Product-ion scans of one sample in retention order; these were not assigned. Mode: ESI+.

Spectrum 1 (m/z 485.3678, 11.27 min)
* [124.0888,62]
* [147.1155,61]
* [149.1016,71]
* [161.1487,68]
* [163.1559,65]
* [172.0122,60]
* [206.0720,67]
* [235.1706,61]
* [258.0453,71]
* [273.2086,73]
* [286.0314,62]
* [311.2848,64]
* [319.2612,84]
* [395.1195,60]
* [482.3750,79]
* [482.4290,65]
* [483.3637,184]
* [485.3690,1000]

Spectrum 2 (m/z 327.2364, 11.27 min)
* [108.0417,80]
* [110.0760,90]
* [122.0337,93]
* [125.1028,82]
* [139.1098,86]
* [139.1309,93]
* [149.1358,94]
* [165.1193,84]
* [174.9024,88]
* [175.0286,96]
* [186.0974,84]
* [203.1377,84]
* [211.1478,115]
* [217.0754,148]
* [238.8827,92]
* [273.2448,89]
* [308.2633,162]
* [327.2386,1000]

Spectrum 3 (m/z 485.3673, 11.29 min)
* [95.0905,91]
* [98.9600,53]
* [109.1009,106]
* [113.1016,55]
* [132.0875,53]
* [148.1394,56]
* [165.1014,91]
* [177.8563,52]
* [185.0885,61]
* [186.0660,55]
* [257.1071,50]
* [312.2287,51]
* [329.0993,53]
* [329.1317,53]
* [431.9385,52]
* [482.3758,82]
* [483.3904,115]
* [485.3667,1000]

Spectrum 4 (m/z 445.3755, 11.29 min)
* [109.1038,27]
* [136.0797,33]
* [137.0977,65]
* [138.1016,25]
* [149.0965,59]
* [151.0760,42]
* [163.1468,26]
* [165.0937,1000]
* [166.0978,167]
* [177.0935,72]
* [182.0860,32]
* [189.0926,81]
* [203.1094,206]
* [203.1492,25]
* [217.1271,41]
* [231.1422,45]
* [245.1498,29]
* [427.3590,26]

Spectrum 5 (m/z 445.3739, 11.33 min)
* [109.1000,72]
* [136.0758,65]
* [137.1010,104]
* [149.0999,38]
* [151.0826,73]
* [163.1474,39]
* [165.0519,45]
* [165.0940,1000]
* [166.0990,149]
* [175.1175,39]
* [177.0930,98]
* [189.0921,46]
* [191.1085,38]
* [195.1048,52]
* [203.1091,122]
* [261.1937,42]
* [288.2006,41]
* [443.3334,43]

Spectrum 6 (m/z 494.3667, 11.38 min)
* [98.9844,96]
* [124.1244,68]
* [125.1407,67]
* [147.0867,107]
* [147.1193,102]
* [155.0117,173]
* [173.0253,65]
* [255.8978,68]
* [316.2461,67]
* [322.3505,1000]
* [323.3578,280]
* [335.2659,76]
* [340.3591,379]
* [341.3653,66]
* [420.3318,133]
* [462.2001,88]
* [476.3670,118]
* [494.3684,154]

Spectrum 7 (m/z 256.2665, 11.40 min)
* [97.1041,95]
* [97.9915,109]
* [109.0689,103]
* [141.0010,116]
* [144.1410,104]
* [153.9929,96]
* [163.1533,106]
* [182.0775,123]
* [184.9941,99]
* [186.2152,124]
* [199.1822,108]
* [213.0699,104]
* [214.0372,124]
* [221.1445,108]
* [235.1674,113]
* [237.8851,101]
* [241.0719,99]
* [256.2678,1000]

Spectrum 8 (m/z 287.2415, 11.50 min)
* [105.0718,219]
* [121.1037,291]
* [133.1049,222]
* [135.1204,222]
* [136.0880,244]
* [137.1353,215]
* [147.1187,331]
* [149.1280,217]
* [155.0927,213]
* [157.1028,285]
* [171.1155,213]
* [185.1285,219]
* [189.1638,205]
* [199.1530,232]
* [213.1665,242]
* [269.2299,203]
* [285.2277,291]
* [287.2412,1000]

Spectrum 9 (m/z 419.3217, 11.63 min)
* [118.0679,43]
* [119.0843,45]
* [137.0990,124]
* [138.1025,43]
* [149.0270,44]
* [151.1474,44]
* [153.0954,42]
* [164.0874,66]
* [165.0932,1000]
* [166.0972,130]
* [167.1074,50]
* [189.1298,56]
* [193.1716,42]
* [205.1239,63]
* [220.0906,41]
* [286.0449,46]
* [372.3009,40]
* [380.9728,40]

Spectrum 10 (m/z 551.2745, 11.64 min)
* [123.0527,41]
* [163.1078,44]
* [301.2218,51]
* [369.3401,56]
* [422.2388,42]
* [423.2669,48]
* [449.2348,49]
* [463.2248,63]
* [464.2420,52]
* [494.2318,43]
* [495.2849,122]
* [496.2910,66]
* [522.2485,60]
* [523.2756,394]
* [524.2845,116]
* [548.6973,44]
* [549.2637,53]
* [551.2752,1000]

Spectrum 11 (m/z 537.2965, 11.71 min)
* [104.1104,32]
* [142.0288,30]
* [155.0170,29]
* [187.0602,39]
* [320.3430,31]
* [407.2340,31]
* [422.2494,34]
* [435.2564,32]
* [437.2769,41]
* [449.2402,37]
* [463.2628,29]
* [464.2724,33]
* [494.2668,41]
* [508.2526,35]
* [509.2998,283]
* [510.3028,149]
* [522.2784,78]
* [537.2958,1000]

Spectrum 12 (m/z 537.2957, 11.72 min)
* [187.0663,28]
* [407.2313,51]
* [421.2402,24]
* [422.2565,62]
* [435.2513,24]
* [436.2601,25]
* [437.2787,99]
* [438.2734,38]
* [449.2422,47]
* [450.2519,30]
* [463.2455,38]
* [509.2998,378]
* [510.3021,130]
* [511.3058,32]
* [521.2651,29]
* [522.2711,92]
* [523.2755,32]
* [537.2943,1000]

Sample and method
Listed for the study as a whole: Homo sapiens, Rattus norvegicus
Acquired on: maXis
Preparation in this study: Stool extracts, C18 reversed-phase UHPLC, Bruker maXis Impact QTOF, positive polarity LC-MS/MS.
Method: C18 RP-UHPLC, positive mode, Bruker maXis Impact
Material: stool
Title: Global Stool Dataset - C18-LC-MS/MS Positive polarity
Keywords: Stool
